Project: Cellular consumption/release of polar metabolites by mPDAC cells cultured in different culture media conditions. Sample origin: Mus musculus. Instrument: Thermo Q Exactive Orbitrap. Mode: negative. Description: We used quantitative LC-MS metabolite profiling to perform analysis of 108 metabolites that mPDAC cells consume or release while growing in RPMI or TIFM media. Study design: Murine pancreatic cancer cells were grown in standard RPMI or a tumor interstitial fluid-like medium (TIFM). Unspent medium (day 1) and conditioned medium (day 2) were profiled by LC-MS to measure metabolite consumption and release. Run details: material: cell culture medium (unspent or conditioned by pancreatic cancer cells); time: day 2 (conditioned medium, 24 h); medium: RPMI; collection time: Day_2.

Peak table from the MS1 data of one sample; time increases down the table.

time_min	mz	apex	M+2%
11.41	336.879	2.4e4	-
11.41	208.206	2.4e4	-
11.41	118.015	2.2e4	-
11.41	350.364	2.1e4	-
11.41	105.003	2.1e4	-
11.41	146.692	2.1e4	-
11.41	237.011	2.1e4	-
11.43	230.993	2.1e5	-
11.43	314.908	1.8e5	-
11.43	312.984	1.3e5	-
11.43	469.207	4.2e4	-
11.43	159.514	4.2e4	-
11.43	138.035	3.7e4	-
11.43	638.044	3.7e4	-
11.43	424.038	2.9e4	-
11.43	328.971	2.8e4	-
11.43	234.003	2.7e4	-
11.43	75.000	2.7e4	-
11.45	74.024	8.0e4	-
11.45	454.842	6.1e4	-
11.45	630.824	5.2e4	-
11.45	395.849	3.3e4	-
11.45	169.986	2.5e4	-
11.45	518.823	2.5e4	-
11.45	516.025	2.4e4	-
11.45	662.404	2.4e4	-
11.45	98.801	2.3e4	-
11.45	182.022	2.2e4	-
11.45	85.186	2.0e4	-
11.47	276.963	1.1e5	-
11.47	96.961	8.2e4	-
11.47	356.930	5.8e4	-
11.47	434.867	5.7e4	-
11.47	356.864	4.1e4	-
11.47	378.890	3.1e4	-
11.50	272.949	4.0e4	-
11.50	319.974	3.5e4	-
11.50	258.952	2.4e4	-
11.50	390.962	2.2e4	-
11.50	498.849	2.1e4	-
11.52	308.971	3.3e4	-
11.52	393.860	2.0e4	-
11.52	324.083	2.0e4	-
11.54	320.970	1.6e5	-
11.54	255.915	1.0e5	-
11.54	325.079	6.1e4	-
11.54	256.912	6.0e4	-
11.54	316.957	4.4e4	-
11.54	398.948	3.6e4	-
11.54	299.017	3.1e4	-
11.54	396.995	2.6e4	-
11.54	388.973	2.4e4	-
11.54	113.036	2.1e4	-
11.54	276.897	2.1e4	-
11.56	394.850	2.2e5	-
11.56	412.860	8.9e4	-
11.56	296.059	7.4e4	-
11.56	316.879	4.9e4	-
11.56	430.871	4.6e4	-
11.56	256.919	4.3e4	-
11.56	472.827	3.7e4	-
11.56	156.937	2.8e4	-
11.58	350.904	2.3e5	-
11.58	236.904	1.7e5	-
11.58	336.890	7.2e4	-
11.58	285.021	4.4e4	-
11.58	310.995	3.4e4	-
11.58	434.817	3.3e4	-
11.58	240.007	3.1e4	-
11.58	394.036	3.0e4	-
11.58	137.043	3.0e4	-
11.58	454.816	3.0e4	-
11.58	456.849	2.4e4	-
11.58	74.994	2.0e4	-
11.60	410.871	1.6e5	-
11.60	392.860	1.2e5	-
11.60	241.003	1.1e5	-
11.60	374.850	1.1e5	-
11.60	96.961	8.4e4	-
11.60	296.872	4.7e4	-
11.60	368.915	4.4e4	-
11.60	470.838	4.2e4	-
11.60	428.881	4.1e4	-
11.60	488.849	3.6e4	-
11.60	362.999	2.9e4	-
11.60	316.888	2.5e4	-
11.60	452.827	2.2e4	-
11.60	205.054	2.1e4	-
11.62	355.013	8.2e4	-
11.62	361.010	4.8e4	-
11.62	396.959	3.7e4	-
11.62	198.993	2.7e4	-
11.62	157.125	2.4e4	-
11.62	753.666	2.1e4	-
11.62	174.940	2.1e4	-
11.62	159.031	2.0e4	-
11.64	531.114	3.9e4	-
11.64	651.076	2.5e4	-
11.64	166.027	1.9e4	-
11.66	315.882	7.4e4	-
